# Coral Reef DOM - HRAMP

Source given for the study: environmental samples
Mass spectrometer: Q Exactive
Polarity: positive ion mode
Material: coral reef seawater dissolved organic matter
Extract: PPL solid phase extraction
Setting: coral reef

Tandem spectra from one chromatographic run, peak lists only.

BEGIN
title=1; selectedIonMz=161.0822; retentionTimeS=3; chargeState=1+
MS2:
• 161.0824 100
• 134.0713 17
• 121.0635 21
• 120.0557 81
• 119.0605 20
• 111.0555 6
• 108.0556 3
• 105.0701 7
• 105.0449 5
• 96.0444 21
• 95.0605 16
• 93.0448 50
• 92.0496 8
• 79.0294 9
END

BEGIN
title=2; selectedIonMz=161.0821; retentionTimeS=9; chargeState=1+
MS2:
• 161.0823 100
• 134.0712 16
• 121.0636 32
• 120.0557 90
• 119.0606 23
• 111.0553 9
• 108.0557 7
• 107.0603 8
• 105.0699 8
• 96.0444 26
• 95.0605 20
• 93.0448 63
• 92.0495 8
• 79.0293 11
END

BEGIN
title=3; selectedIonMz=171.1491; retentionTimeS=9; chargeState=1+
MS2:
• 171.1494 100
• 153.1271 2
• 153.0914 2
• 135.1166 2
• 111.1167 2
• 111.0808 1
• 107.0857 2
• 97.1013 9
• 97.0646 3
• 95.0856 1
• 93.0702 2
• 89.0710 68
• 83.0858 19
• 83.0496 1
END

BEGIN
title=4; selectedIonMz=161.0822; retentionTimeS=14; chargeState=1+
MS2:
• 161.0823 100
• 146.0726 4
• 134.0712 19
• 133.1011 5
• 121.0636 25
• 120.0558 90
• 119.0605 24
• 111.0552 9
• 107.0600 5
• 105.0699 5
• 96.0444 19
• 95.0604 21
• 93.0449 53
• 79.0292 12
END

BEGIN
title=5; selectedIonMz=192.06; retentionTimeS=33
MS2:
• 151.0352 3
• 146.0297 14
• 128.0192 100
• 118.0348 3
• 110.0086 18
• 105.0032 5
• 100.0243 13
• 86.9927 4
• 82.0139 6
END

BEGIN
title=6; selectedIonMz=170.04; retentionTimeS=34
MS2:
• 165.0349 4
• 147.0317 13
• 147.0254 13
• 137.0399 4
• 129.0204 100
• 128.0193 19
• 119.0363 4
• 119.0301 9
• 111.0095 13
• 106.0040 5
• 101.0252 15
• 100.0244 5
• 87.9934 5
• 83.0145 5
END

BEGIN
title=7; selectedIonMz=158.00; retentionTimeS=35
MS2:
• 158.0028 2
• 148.0175 2
• 134.9989 2
• 130.0166 8
• 125.0025 100
• 112.0062 1
• 111.9683 1
• 106.9920 52
• 102.0220 4
• 100.0242 1
• 97.0077 35
• 88.9902 1
• 84.0115 1
• 78.9972 11
END

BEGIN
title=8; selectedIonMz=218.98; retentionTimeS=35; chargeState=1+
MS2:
• 218.9837 100
• 213.9851 1
• 200.9728 14
• 195.9740 3
• 194.9729 1
• 190.9886 14
• 182.9615 1
• 172.9780 2
• 162.9938 3
• 153.0094 1
• 134.9988 2
• 84.9598 1
END

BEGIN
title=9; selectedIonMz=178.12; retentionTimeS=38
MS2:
• 178.1226 100
• 160.0395 3
• 119.0491 41
• 91.0542 13
• 88.0218 1
• 80.9481 1
END

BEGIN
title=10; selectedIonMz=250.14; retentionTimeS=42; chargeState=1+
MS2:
• 250.1435 100
• 232.1334 4
• 232.0974 3
• 214.1225 1
• 206.1173 1
• 204.1383 2
• 204.1022 1
• 191.0699 2
• 190.1217 2
• 176.1070 1
END

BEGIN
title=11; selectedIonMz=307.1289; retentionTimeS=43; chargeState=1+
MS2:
• 307.1288 100
• 290.2100 1
• 289.1542 2
• 289.1182 14
• 271.1080 3
• 263.1796 1
• 263.1385 1
• 245.1279 5
• 243.1122 1
• 219.1129 1
• 111.0443 1
• 99.0444 1
• 87.0439 1
• 85.0285 1
END

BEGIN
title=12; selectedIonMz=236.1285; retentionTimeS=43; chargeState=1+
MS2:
• 236.1280 100
• 218.1536 1
• 218.1181 6
• 218.0815 1
• 194.9249 1
• 192.1015 2
• 190.1218 1
• 190.0852 1
• 177.0546 25
• 176.1066 2
• 138.0543 1
• 134.0961 1
• 121.0761 1
• 86.0962 1
END

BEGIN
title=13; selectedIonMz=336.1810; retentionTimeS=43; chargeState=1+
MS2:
• 336.1804 100
• 319.1299 1
• 318.1699 4
• 318.1366 1
• 300.1601 1
• 292.1612 1
• 291.1041 1
• 166.1231 1
• 160.0965 1
• 112.0757 1
• 110.0598 1
• 84.0808 1
END

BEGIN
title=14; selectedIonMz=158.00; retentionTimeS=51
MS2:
• 158.0033 3
• 148.0183 1
• 130.0076 1
• 125.0025 100
• 111.9683 3
• 106.9920 54
• 97.0076 35
• 84.9598 3
• 78.9972 11
END

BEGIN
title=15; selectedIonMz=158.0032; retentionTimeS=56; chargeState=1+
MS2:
• 158.0026 2
• 148.0190 1
• 130.0079 1
• 125.0025 100
• 112.0760 1
• 111.9685 1
• 106.9920 54
• 97.0076 35
• 78.9972 12
END

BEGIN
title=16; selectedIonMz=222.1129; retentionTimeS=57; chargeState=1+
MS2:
• 222.1122 100
• 204.1012 4
• 178.1226 19
• 175.8602 1
• 163.0387 5
• 162.0907 1
• 138.0547 1
• 135.0438 5
• 129.0542 1
• 119.0490 19
• 98.0597 1
• 91.0540 6
• 90.1116 1
• 88.0758 1
END

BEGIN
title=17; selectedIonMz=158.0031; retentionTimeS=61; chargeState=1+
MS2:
• 158.0026 3
• 148.0187 2
• 130.0080 1
• 125.0025 100
• 111.9686 1
• 106.9919 54
• 97.0076 36
• 78.9972 11
END

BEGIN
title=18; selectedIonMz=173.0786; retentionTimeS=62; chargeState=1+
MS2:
• 173.0785 100
• 150.0142 25
• 149.9410 3
• 132.0036 6
• 131.9300 2
• 128.9508 1
• 127.0391 1
• 122.0192 14
• 109.1011 1
• 99.0440 1
• 99.0032 3
• 90.9034 1
END

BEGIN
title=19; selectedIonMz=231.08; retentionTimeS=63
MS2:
• 225.9823 4
• 213.0672 3
• 210.9559 47
• 210.0532 3
• 207.9722 62
• 200.9717 3
• 192.9453 100
• 189.9617 40
• 184.9560 18
• 182.9609 14
• 167.0706 3
• 166.9456 27
• 164.9503 24
• 157.0346 3
END

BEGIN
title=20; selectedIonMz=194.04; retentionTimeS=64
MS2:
• 194.0425 20
• 176.1070 2
• 176.0320 11
• 173.0058 25
• 171.0265 100
• 170.9731 7
• 154.9951 5
• 153.0159 43
• 142.9781 2
• 141.9705 5
• 135.0441 55
• 127.0390 2
• 107.0490 4
END

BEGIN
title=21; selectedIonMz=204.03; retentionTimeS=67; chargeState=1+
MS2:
• 204.0273 3
• 182.9901 17
• 181.0109 100
• 173.0057 4
• 171.0266 12
• 163.0005 2
• 154.9956 1
• 153.0161 5
• 139.9824 1
• 138.0550 2
• 126.0548 1
END

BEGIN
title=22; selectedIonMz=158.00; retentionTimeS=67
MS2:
• 158.0035 2
• 148.0186 2
• 130.0081 1
• 125.0026 100
• 106.9920 53
• 97.0077 33
• 78.9973 10
END

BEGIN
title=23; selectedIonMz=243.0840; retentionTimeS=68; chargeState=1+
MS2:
• 243.0840 100
• 225.0870 1
• 207.9152 1
• 146.0964 1
• 124.9628 1
• 116.0700 1
• 114.8861 1
• 109.0654 1
• 109.0278 1
• 81.0701 2
• 79.0546 1
END

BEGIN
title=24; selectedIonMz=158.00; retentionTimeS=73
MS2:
• 158.0031 2
• 148.0182 2
• 130.0081 1
• 125.0026 100
• 111.9685 1
• 106.9920 53
• 97.0077 35
• 78.9973 11
END

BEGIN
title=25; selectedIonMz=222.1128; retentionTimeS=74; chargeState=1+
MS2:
• 222.1126 100
• 204.1395 2
• 204.1209 2
• 204.1017 7
• 178.1226 24
• 176.1076 1
• 176.0716 1
• 163.0758 5
• 163.0393 9
• 145.1249 1
• 145.0639 1
• 135.0444 8
• 119.0492 22
• 91.0541 7
END

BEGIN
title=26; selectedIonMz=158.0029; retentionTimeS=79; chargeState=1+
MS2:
• 158.0028 2
• 148.0183 2
• 130.0081 2
• 125.0025 100
• 111.9684 1
• 106.9919 55
• 97.0076 35
• 78.9972 12
END

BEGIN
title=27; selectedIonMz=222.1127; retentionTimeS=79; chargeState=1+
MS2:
• 222.1125 100
• 204.1016 3
• 190.1076 2
• 178.1228 24
• 176.0712 1
• 175.8965 1
• 163.0753 2
• 163.0391 12
• 135.0438 5
• 119.0492 24
• 91.0542 7
END

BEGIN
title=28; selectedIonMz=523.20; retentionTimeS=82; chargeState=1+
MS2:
• 523.1996 100
• 505.0894 1
• 377.1421 50
• 377.0969 3
• 231.0840 11
• 118.9899 1
END

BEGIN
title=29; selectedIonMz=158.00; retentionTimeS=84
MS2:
• 158.0032 2
• 148.0185 2
• 130.0078 1
• 125.0025 100
• 111.9684 1
• 106.9920 56
• 97.0076 37
• 78.9972 10
END

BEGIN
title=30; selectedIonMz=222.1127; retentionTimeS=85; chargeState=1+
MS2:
• 222.1126 100
• 204.1384 3
• 204.1021 6
• 199.8501 1
• 178.1225 26
• 178.0860 2
• 163.0750 2
• 163.0388 16
• 135.0438 7
• 120.0417 1
• 119.0493 25
• 91.0540 6
• 79.0281 1
END

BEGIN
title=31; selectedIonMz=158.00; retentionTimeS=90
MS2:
• 158.0034 2
• 148.0185 1
• 130.0077 1
• 125.0025 100
• 112.0757 1
• 111.9682 1
• 106.9919 50
• 97.0076 34
• 83.0857 2
• 78.9972 9
• 76.0395 2
END

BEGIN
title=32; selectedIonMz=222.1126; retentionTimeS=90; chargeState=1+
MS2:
• 222.1129 100
• 204.1376 2
• 204.1013 2
• 203.2090 1
• 178.1225 22
• 165.8668 1
• 163.0749 2
• 163.0392 15
• 162.0908 1
• 159.8570 1
• 135.0440 8
• 126.0545 1
• 119.0491 20
• 91.0539 7
END

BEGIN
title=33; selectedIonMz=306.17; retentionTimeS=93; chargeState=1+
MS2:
• 306.1699 100
• 289.1155 1
• 288.1598 3
• 288.1250 1
• 262.1792 5
• 242.1225 1
• 237.1188 1
• 209.0461 1
• 113.9086 1
END

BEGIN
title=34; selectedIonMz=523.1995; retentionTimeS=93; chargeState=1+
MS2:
• 523.1997 100
• 377.1418 51
• 298.2246 1
• 238.9550 1
• 231.0834 13
• 194.2131 1
END

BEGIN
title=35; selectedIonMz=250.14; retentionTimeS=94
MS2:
• 250.1436 100
• 232.1532 1
• 232.1329 4
• 232.0968 4
• 226.9542 7
• 208.9439 4
• 204.1380 1
• 204.1015 1
• 203.9379 3
• 190.1231 1
• 185.9285 1
• 172.8152 1
• 158.0802 1
• 85.9698 1
END

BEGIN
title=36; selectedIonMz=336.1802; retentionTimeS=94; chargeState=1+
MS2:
• 336.1803 100
• 319.1286 1
• 318.1701 2
• 318.1030 2
• 272.0877 1
• 180.1022 2
• 111.0443 1
END

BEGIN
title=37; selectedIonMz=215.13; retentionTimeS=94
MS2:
• 171.0983 3
• 153.0882 10
• 151.0727 23
• 139.0726 100
• 97.0507 3
END

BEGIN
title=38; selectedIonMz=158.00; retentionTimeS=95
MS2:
• 158.0028 3
• 148.0183 2
• 125.0025 100
• 111.9683 1
• 106.9919 51
• 97.0076 34
• 83.0857 1
• 78.9972 11
• 76.0396 2
END

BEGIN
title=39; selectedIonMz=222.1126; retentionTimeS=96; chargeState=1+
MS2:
• 222.1126 100
• 204.1381 5
• 204.1016 6
• 204.0638 1
• 183.0432 1
• 178.1226 24
• 163.0750 2
• 163.0388 15
• 162.0904 2
• 135.0444 9
• 119.0491 25
• 93.0973 1
• 91.0542 9
END

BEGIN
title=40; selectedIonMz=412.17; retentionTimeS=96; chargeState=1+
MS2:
• 412.1671 100
• 395.1021 3
• 394.1130 5
• 380.1420 43
• 353.1324 3
• 321.1072 4
• 302.1094 3
• 293.1098 17
• 108.0811 2
• 86.0319 2
END

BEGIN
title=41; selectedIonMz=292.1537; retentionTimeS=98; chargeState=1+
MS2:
• 292.1548 100
• 274.1439 2
• 246.1489 2
• 239.0539 1
• 237.0683 1
• 231.2168 1
• 230.1531 2
• 203.1572 1
• 162.0909 2
• 97.0645 1
END

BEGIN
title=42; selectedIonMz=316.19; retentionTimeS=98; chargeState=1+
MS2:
• 316.1897 42
• 311.8625 2
• 252.0881 3
• 215.1393 100
• 199.8752 3
• 199.1074 20
• 171.1128 31
• 155.0825 3
• 150.0631 5
• 149.0600 4
• 112.8838 3
• 98.0600 3
END

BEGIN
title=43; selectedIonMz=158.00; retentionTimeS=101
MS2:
• 158.0033 2
• 130.0081 1
• 126.0438 2
• 125.0025 100
• 112.0757 1
• 111.9683 1
• 106.9920 54
• 97.0077 34
• 78.9972 12
END

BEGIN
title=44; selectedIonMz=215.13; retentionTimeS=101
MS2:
• 198.1118 2
• 153.0888 8
• 151.0729 22
• 139.0727 100
• 125.8790 2
• 123.0808 3
• 114.0881 2
• 109.1006 2
• 109.0652 2
• 97.0512 2
• 84.9596 2
• 82.0188 1
END

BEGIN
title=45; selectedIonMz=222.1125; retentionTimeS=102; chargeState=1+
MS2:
• 222.1127 100
• 204.1378 6
• 204.1024 10
• 178.1224 29
• 176.1064 1
• 176.0901 2
• 163.0392 16
• 135.0440 9
• 119.0492 22
• 110.0588 1
• 95.9941 1
• 91.0540 6
END

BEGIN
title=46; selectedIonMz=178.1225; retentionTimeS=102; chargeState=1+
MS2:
• 178.1225 100
• 160.1127 1
• 160.0393 1
• 119.0491 36
• 118.0859 1
• 91.0542 11
• 88.0215 1
END

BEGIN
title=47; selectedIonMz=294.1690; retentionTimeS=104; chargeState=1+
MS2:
• 294.1696 100
• 277.2347 1
• 276.1613 1
• 276.1225 1
• 276.0900 2
• 248.1462 1
• 196.2235 1
• 87.9339 1
END

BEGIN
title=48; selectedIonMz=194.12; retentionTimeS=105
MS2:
• 194.1175 100
• 176.1068 2
• 176.0706 1
• 170.9726 3
• 149.0595 1
• 142.9788 1
• 141.9701 1
• 135.0439 43
• 107.0491 5
• 88.0757 1
END

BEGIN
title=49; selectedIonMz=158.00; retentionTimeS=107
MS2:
• 158.0032 2
• 148.0183 2
• 130.0077 1
• 126.0436 1
• 125.0025 100
• 112.0757 1
• 111.9684 1
• 106.9919 50
• 97.0076 36
• 78.9972 11
END

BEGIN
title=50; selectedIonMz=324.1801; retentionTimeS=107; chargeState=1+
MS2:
• 324.1801 100
• 307.1295 2
• 306.1701 3
• 288.1229 1
• 288.0904 1
• 280.1900 1
• 279.1332 1
• 197.0440 1
• 151.0760 1
END

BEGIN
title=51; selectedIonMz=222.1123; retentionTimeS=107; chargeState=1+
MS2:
• 222.1127 100
• 204.1384 5
• 204.1193 2
• 204.1009 6
• 178.1225 24
• 163.0394 16
• 135.0435 7
• 119.0490 25
• 91.0543 9
• 78.8746 1
END

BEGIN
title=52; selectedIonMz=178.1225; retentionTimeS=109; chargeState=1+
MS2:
• 178.1225 100
• 160.1119 1
• 160.0390 1
• 147.9621 1
• 119.0491 39
• 118.0860 1
• 91.0542 12
• 88.0216 1
END

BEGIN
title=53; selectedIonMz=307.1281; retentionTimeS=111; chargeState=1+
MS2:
• 307.1284 100
• 289.1508 2
• 289.1176 18
• 289.0824 1
• 275.8500 1
• 271.1064 3
• 261.1227 1
• 245.1284 6
• 243.1129 1
• 175.1754 1
• 157.1003 1
• 143.0855 1
• 131.0852 1
• 85.0285 1
END

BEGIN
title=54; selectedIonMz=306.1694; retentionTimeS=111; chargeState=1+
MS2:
• 306.1699 100
• 288.1273 1
• 274.1444 1
• 270.1477 1
• 241.1002 1
• 148.1458 1
• 138.9739 1
• 100.0865 1
END

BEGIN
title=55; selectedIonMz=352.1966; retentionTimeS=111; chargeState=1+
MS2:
• 334.1312 9
• 334.0928 6
• 316.1202 4
• 192.1229 100
• 174.1127 75
• 160.0970 5
• 143.0702 4
• 132.1018 16
• 102.0549 6
• 99.0439 14
• 88.0758 16
• 85.0649 14
• 85.0286 6
• 83.0492 4
END

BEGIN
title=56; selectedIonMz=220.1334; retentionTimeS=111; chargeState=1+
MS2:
• 220.1328 100
• 202.1230 1
• 196.9402 1
• 184.0965 1
• 176.1071 1
• 174.1270 2
• 174.0907 2
• 172.1118 1
• 121.0883 1
• 90.0549 1
• 86.0600 1
END

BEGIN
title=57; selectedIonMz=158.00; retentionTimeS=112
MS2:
• 158.0030 3
• 148.0185 2
• 140.0704 1
• 125.0025 100
• 112.0759 2
• 111.9681 1
• 106.9919 52
• 102.0913 1
• 97.0076 32
• 78.9972 11
END

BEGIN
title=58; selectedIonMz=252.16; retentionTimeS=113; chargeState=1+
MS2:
• 252.1592 100
• 234.1492 2
• 234.1123 44
• 234.0750 3
• 228.9131 1
• 216.1013 1
• 206.1172 1
• 181.8336 1
• 178.0490 1
• 164.1432 1
• 148.0751 1
• 139.0979 2
• 132.1014 1
• 104.1068 7
END

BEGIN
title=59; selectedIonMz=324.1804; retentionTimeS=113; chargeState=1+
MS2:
• 324.1801 100
• 307.1270 1
• 306.1711 1
• 306.0944 2
• 280.1896 1
• 278.1740 1
• 278.1017 1
• 252.1244 1
• 166.0496 1
• 156.0660 1
END

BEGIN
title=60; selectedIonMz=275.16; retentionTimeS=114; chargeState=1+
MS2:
• 257.1512 2
• 257.1268 3
• 233.1498 22
• 215.1386 14
• 207.1124 2
• 201.1236 7
• 183.1124 9
• 181.0972 53
• 163.0865 28
• 157.0971 2
• 154.0860 27
• 140.0703 3
• 139.0866 100
• 112.0756 4
END

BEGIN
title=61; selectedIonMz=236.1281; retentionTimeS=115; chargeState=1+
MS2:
• 236.1280 100
• 221.1055 1
• 218.1535 3
• 218.1180 11
• 218.0816 3
• 212.9638 2
• 200.1074 1
• 192.1378 1
• 190.1232 1
• 177.0547 5
• 164.1055 1
• 149.0598 3
• 146.0816 1
• 143.0701 1
END

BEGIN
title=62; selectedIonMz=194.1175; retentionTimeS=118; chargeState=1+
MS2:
• 194.1175 100
• 176.1069 4
• 176.0702 1
• 170.9730 1
• 166.0860 2
• 148.1120 1
• 147.1169 3
• 141.9703 1
• 135.0440 44
• 107.0492 4
• 91.0541 1
END

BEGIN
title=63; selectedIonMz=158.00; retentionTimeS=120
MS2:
• 158.0031 3
• 148.0183 2
• 130.0081 1
• 125.0025 100
• 106.9919 52
• 97.0076 36
• 78.9972 11
END

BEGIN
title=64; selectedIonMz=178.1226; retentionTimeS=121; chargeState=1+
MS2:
• 178.1225 100
• 133.0647 1
• 119.0491 39
• 91.0542 12
• 88.0215 1
END

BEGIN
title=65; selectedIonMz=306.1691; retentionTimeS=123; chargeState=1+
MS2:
• 306.1699 100
• 289.1570 1
• 289.1220 1
• 288.1607 2
• 288.1263 1
• 288.0121 1
• 270.1127 1
• 262.1799 1
• 247.0716 2
• 217.1501 1
• 162.0547 1
END

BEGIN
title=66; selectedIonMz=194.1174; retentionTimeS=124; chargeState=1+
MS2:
• 194.1176 100
• 176.1069 6
• 176.0706 1
• 176.0338 1
• 170.9733 2
• 166.0861 3
• 148.1117 1
• 147.1169 5
• 135.0440 42
• 107.0490 3
• 91.0543 1
END

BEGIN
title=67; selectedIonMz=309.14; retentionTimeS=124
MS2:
• 309.1441 100
• 291.1332 29
• 291.0967 8
• 273.1226 3
• 273.0860 3
• 263.1372 2
• 263.1007 4
• 249.1239 2
• 249.0868 1
• 247.1434 1
• 245.1296 1
• 217.0844 1
• 184.1330 5
• 124.1122 16
END

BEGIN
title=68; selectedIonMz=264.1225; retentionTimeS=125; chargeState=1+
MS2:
• 264.1227 100
• 246.1484 2
• 246.1119 11
• 228.1016 1
• 222.1118 2
• 218.1176 4
• 160.1121 3
• 150.1279 2
• 120.0808 1
END

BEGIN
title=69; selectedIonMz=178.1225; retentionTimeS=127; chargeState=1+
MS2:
• 178.1225 100
• 160.1122 1
• 160.0391 1
• 119.0491 42
• 118.0860 1
• 91.0542 11
• 88.0217 1
END

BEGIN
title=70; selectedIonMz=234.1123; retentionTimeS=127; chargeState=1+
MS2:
• 234.1122 100
• 216.1382 2
• 216.1014 6
• 210.9495 1
• 206.1167 4
• 190.1403 1
• 190.1223 4
• 190.0847 1
• 188.1069 21
• 148.0760 1
• 111.0435 1
• 88.0214 1
• 86.0602 1
• 84.9595 1
END

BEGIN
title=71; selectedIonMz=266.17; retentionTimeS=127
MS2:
• 248.1649 20
• 248.1273 25
• 248.0907 100
• 248.0552 8
• 230.0814 16
• 222.1135 7
• 220.1340 12
• 220.0966 22
• 204.1017 14
• 202.0861 16
• 198.1124 15
• 188.0706 7
• 176.0701 7
• 160.0759 6
END

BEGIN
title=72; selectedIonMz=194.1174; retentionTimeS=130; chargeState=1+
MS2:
• 194.1175 100
• 176.1069 10
• 176.0706 1
• 170.9734 1
• 148.1120 3
• 148.0753 1
• 135.0440 42
• 107.0491 3
END

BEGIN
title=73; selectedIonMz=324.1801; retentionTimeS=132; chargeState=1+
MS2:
• 324.1802 100
• 307.1295 1
• 306.2063 1
• 306.1712 2
• 306.1415 3
• 306.0972 2
• 288.1241 1
• 288.0855 1
• 264.1591 2
• 260.0902 1
• 232.0969 1
• 224.1276 1
• 194.1179 1
• 173.0965 1
END

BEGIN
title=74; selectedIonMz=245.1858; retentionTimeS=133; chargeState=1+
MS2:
• 245.1858 100
• 228.1594 93
• 227.1754 16
• 227.0445 1
• 209.1647 1
• 132.1019 24
• 123.0674 1
• 115.0750 4
• 114.0913 81
• 100.1120 4
• 97.0647 3
• 96.0808 8
• 79.0545 3
END

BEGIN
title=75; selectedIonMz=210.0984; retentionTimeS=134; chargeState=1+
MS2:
• 210.0980 100
• 195.0749 17
• 194.0668 2
• 193.0710 2
• 192.1373 1
• 192.1017 6
• 192.0639 2
• 186.9652 2
• 168.0768 1
• 166.0861 1
• 164.0700 1
• 151.0393 2
• 150.0914 1
• 87.0442 1
END

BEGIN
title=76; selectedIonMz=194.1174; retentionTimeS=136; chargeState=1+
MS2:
• 194.1176 100
• 176.1424 2
• 176.1070 14
• 170.9730 1
• 148.1123 2
• 136.0754 1
• 135.0440 37
• 107.0490 3
END

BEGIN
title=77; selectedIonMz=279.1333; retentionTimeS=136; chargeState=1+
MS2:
• 279.1344 100
• 262.1068 4
• 261.1606 2
• 261.1230 14
• 261.0887 4
• 235.1448 3
• 233.1295 4
• 217.1342 2
• 216.1015 3
• 149.0235 6
• 136.0758 7
• 116.0706 7
• 91.0542 1
• 87.0440 3
END

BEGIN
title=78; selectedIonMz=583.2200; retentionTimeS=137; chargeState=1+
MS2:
• 583.2214 100
• 539.0106 1
• 518.6230 1
• 450.1746 1
• 440.2462 1
• 407.1523 41
• 393.1361 11
• 217.0687 8
• 213.0732 1
• 178.2103 1
• 172.9383 1
• 170.0807 1
• 169.0701 1
• 150.0910 1
END

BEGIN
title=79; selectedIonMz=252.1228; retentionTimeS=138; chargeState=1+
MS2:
• 252.1229 23
• 234.1125 100
• 216.1018 3
• 206.1174 3
• 206.0810 3
• 188.1072 2
• 148.0757 2
• 104.1070 4
END

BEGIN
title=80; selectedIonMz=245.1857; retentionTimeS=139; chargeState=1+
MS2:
• 245.1859 100
• 228.1595 83
• 227.1755 14
• 209.1647 2
• 183.0982 1
• 151.0727 3
• 139.0727 2
• 132.1019 26
• 115.0753 4
• 114.0913 85
• 113.1073 1
• 97.0648 2
• 96.0807 8
• 79.0544 3
END

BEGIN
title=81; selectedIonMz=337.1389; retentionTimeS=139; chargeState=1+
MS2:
• 337.1389 100
• 320.1126 4
• 319.1663 3
• 319.1285 31
• 319.0903 3
• 301.1178 10
• 293.1480 2
• 291.1329 3
• 283.1053 2
• 275.1378 2
• 273.1245 3
• 247.1075 3
• 246.0981 3
• 192.0649 2
END

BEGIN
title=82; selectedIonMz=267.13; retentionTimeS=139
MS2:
• 267.1335 100
• 250.1080 2
• 249.1622 2
• 249.1234 46
• 249.0886 2
• 231.1142 4
• 222.1122 2
• 221.1289 4
• 205.1334 2
• 203.1190 6
• 189.1033 5
• 177.1384 1
• 175.1235 2
• 119.0857 2
END

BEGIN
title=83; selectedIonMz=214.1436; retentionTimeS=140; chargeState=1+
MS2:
• 214.1436 100
• 196.1330 25
• 178.1226 6
• 154.1225 13
• 142.0863 6
• 136.1121 25
• 133.1010 8
• 119.0854 16
• 105.0699 3
• 95.0856 2
• 93.0698 3
• 91.0546 2
• 88.0392 2
• 82.0652 2
END

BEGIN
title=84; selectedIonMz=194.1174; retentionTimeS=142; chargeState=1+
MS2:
• 194.1178 100
• 176.1424 3
• 176.1070 15
• 176.0708 1
• 170.9730 1
• 166.0867 1
• 149.0599 1
• 148.1120 3
• 137.0834 1
• 136.0754 1
• 135.0439 32
• 124.0507 1
• 107.0492 2
• 80.0497 1
END

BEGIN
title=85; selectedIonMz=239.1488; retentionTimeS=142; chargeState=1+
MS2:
• 239.1462 10
• 221.1299 2
• 203.1187 2
• 195.1231 3
• 177.1121 4
• 165.1025 2
• 151.0965 3
• 133.0859 43
• 126.0914 1
• 107.0703 2
• 89.0597 100
• 87.0441 1
END

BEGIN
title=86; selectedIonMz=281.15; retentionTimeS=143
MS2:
• 281.1495 100
• 263.1383 24
• 263.1035 3
• 245.1287 13
• 237.1243 3
• 235.1433 2
• 227.1175 3
• 219.1492 3
• 193.1335 5
• 186.1231 6
• 173.1283 11
• 129.1020 10
• 86.0965 6
• 84.0807 3
END

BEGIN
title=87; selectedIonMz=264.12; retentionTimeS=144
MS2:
• 264.1230 100
• 246.1503 9
• 246.1116 53
• 246.0743 3
• 228.1023 2
• 220.1330 3
• 218.1180 7
• 204.1385 3
• 204.1017 1
• 202.1225 2
• 200.1068 2
• 190.1225 2
• 187.0993 7
• 172.0758 7
END

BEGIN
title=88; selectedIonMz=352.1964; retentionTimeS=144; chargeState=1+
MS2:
• 334.1878 15
• 334.1334 14
• 192.1228 9
• 174.1125 100
• 143.0703 30
• 125.0703 9
• 125.0601 10
• 113.0708 8
• 112.0757 13
• 111.0439 8
• 97.0648 22
• 88.0757 9
• 85.0285 37
• 83.0493 11
END

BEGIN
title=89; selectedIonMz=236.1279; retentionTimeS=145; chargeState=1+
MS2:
• 236.1281 100
• 218.1533 3
• 218.1178 60
• 218.0813 4
• 212.9644 1
• 208.1326 1
• 200.1069 43
• 190.1223 6
• 177.0545 7
• 174.1282 5
• 172.1120 13
• 164.1072 1
• 159.1040 3
• 149.0599 1
END

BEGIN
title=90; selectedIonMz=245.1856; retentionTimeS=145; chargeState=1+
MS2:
• 245.1859 100
• 228.1593 82
• 227.1754 16
• 209.1648 2
• 183.0990 4
• 153.0882 4
• 151.0727 13
• 139.0725 8
• 132.1018 24
• 115.0752 4
• 114.0913 79
• 97.0646 2
• 96.0807 7
• 79.0544 3
END

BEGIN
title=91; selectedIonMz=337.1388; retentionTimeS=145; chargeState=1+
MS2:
• 337.1393 100
• 320.1147 1
• 319.1613 1
• 319.1284 26
• 301.1175 12
• 291.1321 2
• 283.1074 2
• 275.1396 2
• 273.1227 2
• 259.1084 1
• 247.1083 3
• 246.0994 6
• 229.0996 1
• 228.0871 1
END
